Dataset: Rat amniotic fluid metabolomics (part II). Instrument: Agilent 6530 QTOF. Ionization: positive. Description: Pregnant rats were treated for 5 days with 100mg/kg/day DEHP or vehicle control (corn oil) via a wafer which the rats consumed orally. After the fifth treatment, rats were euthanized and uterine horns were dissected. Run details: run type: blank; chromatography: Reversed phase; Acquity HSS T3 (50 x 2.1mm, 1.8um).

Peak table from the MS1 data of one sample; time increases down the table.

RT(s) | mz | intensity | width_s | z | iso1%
1331 | 461.324 | 9.8e3 | 4 | 1 | 35
1331 | 129.979 | 7.2e3 | 5 | - | -
1331 | 403.247 | 6.2e3 | 3 | - | -
1331 | 301.640 | 5.5e3 | 4 | - | -
1331 | 371.256 | 3.8e3 | 3 | - | -
1331 | 293.208 | 8.2e3 | 3 | - | -
1331 | 385.159 | 7.2e3 | 2 | - | -
1331 | 101.965 | 5.8e3 | 6 | - | -
1331 | 158.012 | 4.9e3 | 5 | - | -
1331 | 110.009 | 4.9e3 | 5 | - | -
1331 | 158.998 | 3.9e3 | 6 | - | -
1331 | 174.958 | 3.7e3 | 5 | - | -
1332 | 167.013 | 2.3e4 | 5 | 1 | 7
1332 | 305.245 | 1.8e4 | 4 | 1 | 22
1332 | 99.969 | 1.6e4 | 6 | - | -
1332 | 140.995 | 1.5e4 | 6 | - | -
1332 | 311.253 | 1.2e4 | 4 | - | -
1332 | 116.986 | 1.2e4 | 5 | - | -
1332 | 595.381 | 1.2e4 | 4 | - | -
1332 | 409.260 | 9.2e3 | 2 | 1 | 29
1332 | 531.348 | 8.2e3 | 2 | - | -
1332 | 504.319 | 7.7e3 | 4 | - | -
1332 | 142.990 | 6.0e3 | 6 | - | -
1332 | 459.308 | 6.0e3 | 4 | 1 | 38
1332 | 335.255 | 5.5e3 | 4 | - | -
1332 | 385.293 | 4.6e3 | 5 | - | -
1332 | 357.240 | 2.4e4 | 4 | - | -
1332 | 381.241 | 2.1e4 | 3 | - | -
1332 | 145.955 | 1.7e4 | 6 | 1 | 11
1332 | 639.409 | 1.2e4 | 3 | 1 | 39
1332 | 141.960 | 1.2e4 | 5 | - | -
1332 | 505.345 | 1.2e4 | 4 | - | -
1332 | 487.338 | 1.1e4 | 4 | - | -
1332 | 427.250 | 1.1e4 | 2 | - | -
1332 | 485.324 | 1.0e4 | 3 | 1 | 33
1332 | 503.327 | 9.9e3 | 4 | - | -
1332 | 355.279 | 8.2e3 | 4 | - | -
1332 | 387.253 | 7.7e3 | 3 | - | -
1332 | 337.241 | 6.6e3 | 4 | - | -
1332 | 375.254 | 6.4e3 | 4 | - | -
1332 | 168.983 | 6.4e3 | 6 | - | -
1332 | 488.335 | 4.4e3 | 4 | - | -
1332 | 206.631 | 3.8e3 | 3 | - | -
1332 | 299.258 | 3.6e3 | 6 | - | -
1332 | 98.962 | 3.6e3 | 6 | - | -
1333 | 592.337 | 1.6e4 | 2 | 1 | 37
1333 | 304.655 | 1.1e4 | 2 | - | -
1333 | 683.433 | 1.1e4 | 3 | 1 | 47
1333 | 389.267 | 5.7e3 | 5 | - | -
1333 | 416.773 | 4.8e3 | 2 | - | -
1333 | 297.148 | 2.6e4 | 2 | 2 | 30
1333 | 526.303 | 2.6e4 | 2 | 2 | 53
1333 | 277.632 | 1.3e4 | 3 | - | -
1333 | 552.323 | 1.3e4 | 2 | 2 | 68
1333 | 534.297 | 1.3e4 | 3 | 1 | 53
1333 | 298.146 | 1.2e4 | 3 | - | -
1333 | 269.645 | 1.2e4 | 2 | 2 | 30
1333 | 727.459 | 8.9e3 | 3 | 1 | 39
1333 | 799.982 | 8.5e3 | 3 | 1 | 50
1333 | 275.635 | 8.4e3 | 3 | - | -
1333 | 774.976 | 8.3e3 | 3 | 2 | 78
1333 | 796.973 | 7.0e3 | 2 | 2 | 102
1333 | 259.658 | 3.8e3 | 3 | 2 | 50
1334 | 771.964 | 2.4e4 | 5 | 2 | 91
1334 | 599.439 | 1.6e4 | 2 | - | -
1334 | 766.489 | 1.3e4 | 2 | 2 | 53
1334 | 771.478 | 9.4e3 | 4 | - | -
1334 | 770.964 | 7.5e3 | 5 | - | -
1334 | 517.811 | 4.8e3 | 3 | - | -
1334 | 770.465 | 4.7e3 | 4 | - | -
1335 | 478.328 | 8.4e3 | 6 | - | -
1336 | 949.625 | 1.7e4 | 3 | 1 | 50
1336 | 989.621 | 6.7e3 | 4 | 2 | 98
1337 | 971.606 | 5.1e3 | 4 | - | -
1337 | 741.953 | 5.0e3 | 4 | 2 | 78
1337 | 599.438 | 1.7e4 | 3 | 1 | 33
1337 | 796.970 | 1.0e4 | 3 | 2 | 77
1337 | 494.290 | 9.6e3 | 4 | 2 | 58
1337 | 476.276 | 5.5e3 | 3 | - | -
1337 | 975.638 | 4.0e3 | 2 | 1 | 61
1337 | 754.970 | 3.9e3 | 3 | 2 | 94
1338 | 276.634 | 2.7e4 | 5 | 2 | 31
1338 | 297.148 | 2.2e4 | 5 | 2 | 35
1338 | 526.301 | 1.9e4 | 4 | 2 | 43
1338 | 775.983 | 1.6e4 | 4 | 2 | 105
1338 | 277.632 | 1.2e4 | 5 | 2 | 32
1338 | 298.146 | 1.0e4 | 4 | 2 | 38
1338 | 517.322 | 7.6e3 | 4 | - | -
1338 | 812.989 | 7.1e3 | 3 | 2 | 86
1338 | 507.318 | 6.9e3 | 2 | 2 | 66
1338 | 549.806 | 6.7e3 | 3 | - | -
1338 | 275.635 | 6.5e3 | 4 | - | -
1338 | 800.986 | 6.5e3 | 4 | 2 | 88
1338 | 766.977 | 6.2e3 | 4 | 2 | 65
1338 | 521.634 | 4.9e3 | 3 | 3 | 85
1338 | 246.624 | 4.9e3 | 3 | - | -
1338 | 790.989 | 4.9e3 | 3 | 2 | 94
1338 | 580.294 | 2.4e4 | 5 | 1 | 34
1338 | 104.107 | 2.0e4 | 11 | - | -
1338 | 504.313 | 1.5e4 | 4 | - | -
1338 | 269.645 | 9.1e3 | 5 | - | -
1338 | 565.327 | 8.7e3 | 5 | 2 | 55
1338 | 393.752 | 8.7e3 | 3 | - | -
1338 | 301.640 | 8.0e3 | 4 | - | -
1338 | 538.307 | 6.1e3 | 7 | 2 | 33
1338 | 356.527 | 5.3e3 | 4 | 3 | 49
1338 | 598.267 | 5.3e3 | 4 | 1 | 42
1338 | 508.822 | 4.7e3 | 4 | - | -
1338 | 302.639 | 4.0e3 | 2 | - | -
1338 | 551.815 | 3.6e3 | 3 | - | -
1339 | 434.772 | 2.4e4 | 3 | 2 | 52
1339 | 521.329 | 1.2e4 | 6 | - | -
1339 | 341.266 | 8.7e3 | 3 | - | -
1339 | 512.355 | 8.7e3 | 4 | - | -
1339 | 530.323 | 6.9e3 | 5 | - | -
1339 | 459.781 | 5.5e3 | 3 | - | -
1339 | 509.338 | 5.4e3 | 3 | - | -
1339 | 982.668 | 4.8e3 | 6 | 1 | 58
1339 | 630.310 | 4.6e3 | 3 | - | -
1339 | 271.635 | 4.1e3 | 3 | - | -
1339 | 299.256 | 3.9e3 | 5 | - | -
1339 | 502.323 | 3.8e3 | 3 | - | -
1339 | 505.337 | 1.7e4 | 4 | - | -
1339 | 594.373 | 1.5e4 | 3 | 1 | 39
1339 | 648.386 | 1.1e4 | 3 | - | -
1339 | 285.221 | 1.1e4 | 3 | 1 | 23
1339 | 178.102 | 9.2e3 | 2 | - | -
1339 | 355.281 | 6.9e3 | 4 | - | -
1339 | 316.665 | 5.4e3 | 3 | - | -
1339 | 586.309 | 4.9e3 | 4 | - | -
1339 | 500.826 | 4.7e3 | 4 | 2 | 96
1339 | 564.327 | 4.4e3 | 4 | - | -
1339 | 984.681 | 4.2e3 | 5 | 1 | 64
1339 | 450.783 | 4.1e3 | 3 | - | -
1339 | 447.782 | 3.9e3 | 5 | - | -
1340 | 385.292 | 1.9e4 | 3 | 1 | 22
1340 | 145.954 | 1.8e4 | 5 | - | -
1340 | 304.655 | 1.7e4 | 3 | 2 | 40
1340 | 116.986 | 9.5e3 | 4 | - | -
1340 | 321.241 | 9.1e3 | 3 | - | -
1340 | 376.318 | 8.0e3 | 2 | - | -
1340 | 141.960 | 7.6e3 | 6 | - | -
1340 | 389.267 | 7.5e3 | 3 | - | -
1340 | 399.306 | 7.3e3 | 4 | 1 | 30
1340 | 503.318 | 7.2e3 | 4 | - | -
1340 | 443.332 | 6.3e3 | 5 | - | -
1340 | 335.256 | 6.2e3 | 3 | - | -
1340 | 309.625 | 6.1e3 | 4 | - | -
1340 | 387.257 | 6.0e3 | 2 | - | -
1340 | 575.383 | 5.7e3 | 3 | - | -
1340 | 499.817 | 5.1e3 | 4 | 2 | 72
1340 | 576.284 | 4.0e3 | 5 | - | -
1340 | 433.297 | 3.8e3 | 4 | - | -
1340 | 616.358 | 3.7e3 | 3 | - | -
1340 | 487.342 | 2.4e4 | 3 | 1 | 32
1340 | 429.318 | 2.4e4 | 3 | - | -
1340 | 489.354 | 2.0e4 | 3 | 1 | 29
1340 | 167.013 | 1.9e4 | 4 | - | -
1340 | 140.995 | 1.4e4 | 5 | - | -
1340 | 506.355 | 1.2e4 | 3 | - | -
1340 | 309.238 | 1.0e4 | 2 | - | -
1340 | 305.245 | 9.1e3 | 3 | - | -
1340 | 141.961 | 8.2e3 | 5 | - | -
1340 | 513.348 | 6.6e3 | 5 | - | -
1340 | 101.965 | 6.3e3 | 6 | - | -
1340 | 485.323 | 6.3e3 | 4 | 1 | 42
1340 | 129.979 | 6.0e3 | 4 | - | -
1340 | 279.647 | 5.9e3 | 3 | - | -
1340 | 465.356 | 5.9e3 | 4 | - | -
1340 | 449.353 | 5.7e3 | 4 | - | -
1340 | 142.991 | 5.7e3 | 5 | - | -
1340 | 431.295 | 4.7e3 | 3 | - | -
1340 | 461.320 | 4.5e3 | 4 | - | -
1340 | 110.009 | 3.8e3 | 4 | - | -
1340 | 158.013 | 3.8e3 | 5 | - | -
1340 | 311.256 | 3.7e3 | 3 | - | -
1341 | 327.233 | 1.7e4 | 3 | 1 | 27
1341 | 507.361 | 1.5e4 | 2 | - | -
1341 | 532.341 | 1.1e4 | 6 | - | -
1341 | 374.301 | 6.0e3 | 2 | - | -
1341 | 473.345 | 1.8e4 | 3 | 1 | 29
1341 | 553.324 | 1.3e4 | 5 | 2 | 51
1341 | 535.334 | 8.8e3 | 3 | - | -
1341 | 537.311 | 8.8e3 | 6 | 2 | 55
1341 | 539.310 | 7.6e3 | 9 | 2 | 47
1341 | 513.835 | 6.1e3 | 3 | - | -
1341 | 322.631 | 6.0e3 | 5 | - | -
1341 | 443.767 | 5.9e3 | 5 | - | -
1341 | 512.828 | 5.3e3 | 9 | - | -
1342 | 788.992 | 1.9e4 | 4 | 2 | 59
1342 | 288.641 | 1.1e4 | 7 | - | -
1342 | 791.989 | 4.1e3 | 2 | - | -
1342 | 797.988 | 3.6e3 | 5 | 2 | 74
1342 | 810.987 | 1.8e4 | 3 | 2 | 84
1342 | 625.453 | 1.8e4 | 5 | 1 | 37
1342 | 517.372 | 1.2e4 | 3 | - | -
1342 | 549.316 | 1.1e4 | 2 | 2 | 48
1342 | 543.326 | 1.1e4 | 6 | 2 | 46
1342 | 835.993 | 6.1e3 | 4 | 2 | 89
1342 | 533.835 | 5.5e3 | 6 | - | -
